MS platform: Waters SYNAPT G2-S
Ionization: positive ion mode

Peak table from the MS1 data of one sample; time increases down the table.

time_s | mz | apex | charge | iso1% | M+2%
793 | 384.846 | 1.1e3 | - | - | -
793 | 410.846 | 1.1e3 | - | - | -
793 | 259.916 | 1.1e3 | - | - | -
793 | 546.822 | 1.1e3 | - | - | -
793 | 112.896 | 1.0e3 | - | - | -
793 | 290.074 | 1.0e3 | - | - | -
793 | 234.894 | 9.6e2 | - | - | -
793 | 355.284 | 8.3e2 | - | - | -
793 | 380.898 | 7.7e2 | - | - | -
793 | 250.867 | 7.0e2 | - | - | -
793 | 834.738 | 6.9e2 | - | - | -
793 | 464.860 | 6.8e2 | - | - | -
793 | 520.818 | 6.1e2 | - | - | -
793 | 422.882 | 6.0e2 | - | - | -
793 | 494.812 | 5.7e2 | - | - | -
793 | 114.893 | 5.5e2 | - | - | -
793 | 683.808 | 5.4e2 | - | - | -
793 | 354.893 | 5.4e2 | - | - | -
793 | 386.843 | 5.2e2 | - | - | -
793 | 426.828 | 4.9e2 | - | - | -
793 | 642.821 | 4.8e2 | - | - | -
793 | 810.743 | 4.7e2 | - | - | -
793 | 831.680 | 4.1e2 | - | - | -
793 | 130.160 | 3.0e2 | - | - | -
797 | 148.087 | 2.0e3 | - | - | -
797 | 530.847 | 1.9e3 | - | - | -
797 | 598.836 | 1.9e3 | - | - | -
797 | 310.912 | 1.8e3 | - | - | -
797 | 478.835 | 1.5e3 | - | - | -
797 | 274.873 | 1.4e3 | - | - | -
797 | 436.858 | 1.3e3 | - | - | -
797 | 190.912 | 1.3e3 | - | - | -
797 | 844.778 | 1.2e3 | - | - | -
797 | 640.821 | 1.1e3 | - | - | -
797 | 614.809 | 1.0e3 | - | - | -
797 | 792.766 | 1.0e3 | - | - | -
797 | 260.898 | 9.9e2 | - | - | -
797 | 354.284 | 9.3e2 | - | - | -
797 | 766.760 | 9.1e2 | 1 | 39 | -
797 | 504.844 | 9.1e2 | - | - | -
797 | 479.851 | 8.8e2 | - | - | -
797 | 139.915 | 8.7e2 | - | - | -
797 | 656.793 | 8.7e2 | - | - | -
797 | 452.832 | 8.5e2 | - | - | -
797 | 740.750 | 8.4e2 | - | - | -
797 | 667.836 | 7.7e2 | - | - | -
797 | 438.855 | 7.5e2 | - | - | -
797 | 301.141 | 6.3e2 | - | - | -
797 | 178.123 | 5.6e2 | - | - | -
797 | 292.072 | 5.4e2 | - | - | -
797 | 726.781 | 5.3e2 | - | - | -
797 | 177.113 | 4.6e2 | - | - | -
797 | 336.836 | 3.8e2 | - | - | -
797 | 672.767 | 3.6e2 | - | - | -
797 | 547.836 | 3.2e2 | - | - | -
809 | 122.964 | 1.9e3 | - | - | -
809 | 108.962 | 1.9e3 | - | - | -
809 | 197.917 | 1.7e3 | - | - | -
809 | 133.064 | 1.5e3 | - | - | -
809 | 241.883 | 1.4e3 | - | - | -
809 | 213.889 | 1.2e3 | - | - | -
813 | 258.864 | 4.2e2 | - | - | -
817 | 115.980 | 8.5e2 | - | - | -
817 | 160.965 | 6.1e2 | - | - | -
817 | 193.930 | 5.1e2 | - | - | -
817 | 112.979 | 3.6e2 | - | - | -
817 | 129.980 | 2.2e2 | - | - | -
822 | 111.969 | 1.3e3 | - | - | -
822 | 258.886 | 9.1e2 | - | - | -
822 | 246.862 | 5.7e2 | - | - | -
822 | 217.860 | 5.5e2 | - | - | -
822 | 196.411 | 5.3e2 | - | - | -
822 | 139.964 | 3.9e2 | - | - | -
822 | 156.891 | 3.9e2 | - | - | -
822 | 146.952 | 2.9e2 | - | - | -
822 | 260.891 | 2.4e2 | - | - | -
825 | 172.977 | 2.2e3 | - | - | -
825 | 131.951 | 1.7e3 | - | - | -
825 | 247.892 | 1.5e3 | - | - | -
825 | 196.912 | 1.2e3 | - | - | -
825 | 145.930 | 1.1e3 | - | - | -
825 | 197.911 | 1.1e3 | - | - | -
825 | 116.975 | 1.0e3 | - | - | -
825 | 150.915 | 7.3e2 | - | - | -
825 | 188.938 | 6.0e2 | - | - | -
825 | 100.933 | 5.6e2 | - | - | -
825 | 389.813 | 5.0e2 | - | - | -
825 | 266.914 | 4.5e2 | - | - | -
825 | 325.870 | 4.0e2 | - | - | -
825 | 291.864 | 2.9e2 | - | - | -
825 | 171.419 | 2.7e2 | - | - | -
828 | 201.887 | 1.3e3 | - | - | -
828 | 193.917 | 1.1e3 | - | - | -
828 | 234.862 | 1.0e3 | - | - | -
828 | 411.756 | 9.9e2 | - | - | -
828 | 303.884 | 9.5e2 | - | - | -
828 | 392.815 | 8.3e2 | - | - | -
828 | 201.956 | 8.0e2 | - | - | -
828 | 218.867 | 7.7e2 | - | - | -
828 | 222.960 | 7.6e2 | - | - | -
828 | 322.889 | 6.5e2 | - | - | -
828 | 192.921 | 6.1e2 | - | - | -
828 | 246.896 | 4.5e2 | - | - | -
828 | 280.867 | 4.1e2 | - | - | -
828 | 347.818 | 3.8e2 | - | - | -
828 | 176.934 | 3.7e2 | - | - | -
828 | 402.807 | 3.5e2 | - | - | -
828 | 396.793 | 3.2e2 | - | - | -
828 | 124.977 | 3.1e2 | - | - | -
828 | 225.908 | 2.4e2 | - | - | -
828 | 274.889 | 1.4e2 | - | - | -
833 | 275.888 | 1.5e3 | - | - | -
833 | 135.992 | 1.2e3 | - | - | -
833 | 124.956 | 1.1e3 | - | - | -
833 | 276.884 | 8.9e2 | - | - | -
833 | 177.902 | 5.7e2 | - | - | -
833 | 186.957 | 5.3e2 | - | - | -
833 | 367.826 | 5.3e2 | - | - | -
833 | 219.930 | 4.7e2 | - | - | -
833 | 197.901 | 4.6e2 | - | - | -
833 | 149.927 | 4.5e2 | - | - | -
833 | 149.957 | 4.4e2 | - | - | -
833 | 293.853 | 4.0e2 | - | - | -
833 | 453.782 | 4.0e2 | - | - | -
833 | 234.943 | 3.8e2 | - | - | -
833 | 210.408 | 3.6e2 | - | - | -
833 | 166.934 | 2.9e2 | - | - | -
833 | 261.907 | 2.6e2 | - | - | -
833 | 156.993 | 2.3e2 | - | - | -
833 | 263.857 | 1.7e2 | - | - | -
837 | 191.931 | 5.6e2 | - | - | -
837 | 110.961 | 3.9e2 | - | - | -
837 | 233.878 | 3.6e2 | - | - | -
837 | 305.863 | 3.4e2 | - | - | -
837 | 240.390 | 2.6e2 | - | - | -
837 | 263.864 | 2.2e2 | - | - | -
837 | 329.847 | 2.1e2 | - | - | -
837 | 231.912 | 1.9e2 | - | - | -
841 | 297.876 | 4.2e2 | - | - | -
841 | 220.924 | 2.1e2 | - | - | -
841 | 390.817 | 2.0e2 | - | - | -
841 | 168.925 | 1.9e2 | - | - | -
841 | 311.833 | 1.9e2 | - | - | -
841 | 216.872 | 1.7e2 | - | - | -
841 | 295.869 | 1.7e2 | - | - | -
841 | 464.742 | 1.6e2 | - | - | -
841 | 489.729 | 1.3e2 | - | - | -
845 | 219.898 | 4.6e2 | - | - | -
845 | 177.967 | 4.3e2 | - | - | -
845 | 128.972 | 4.1e2 | - | - | -
845 | 157.898 | 2.7e2 | - | - | -
845 | 199.944 | 2.2e2 | - | - | -
845 | 369.830 | 2.1e2 | - | - | -
845 | 128.951 | 1.5e2 | - | - | -
849 | 149.907 | 6.3e2 | - | - | -
849 | 166.959 | 4.3e2 | - | - | -
849 | 110.962 | 2.7e2 | - | - | -
849 | 407.820 | 2.2e2 | - | - | -
849 | 183.960 | 1.8e2 | - | - | -
849 | 177.958 | 1.8e2 | - | - | -
853 | 248.906 | 2.7e2 | - | - | -
853 | 402.812 | 2.5e2 | - | - | -
853 | 189.935 | 2.1e2 | - | - | -
853 | 169.913 | 1.6e2 | - | - | -
853 | 432.773 | 1.3e2 | - | - | -
853 | 363.861 | 1.2e2 | - | - | -
856 | 250.952 | 3.8e2 | - | - | -
856 | 386.838 | 2.3e2 | - | - | -
861 | 193.947 | 3.2e2 | - | - | -
861 | 247.883 | 2.7e2 | - | - | -
861 | 359.836 | 1.2e2 | - | - | -
864 | 234.920 | 1.8e2 | - | - | -
864 | 271.905 | 1.5e2 | - | - | -
864 | 118.936 | 1.3e2 | - | - | -
869 | 275.879 | 3.1e2 | - | - | -
872 | 359.822 | 2.5e2 | - | - | -
872 | 225.904 | 2.0e2 | - | - | -
872 | 308.869 | 1.4e2 | - | - | -
877 | 267.876 | 2.4e2 | - | - | -
884 | 289.913 | 1.4e2 | - | - | -
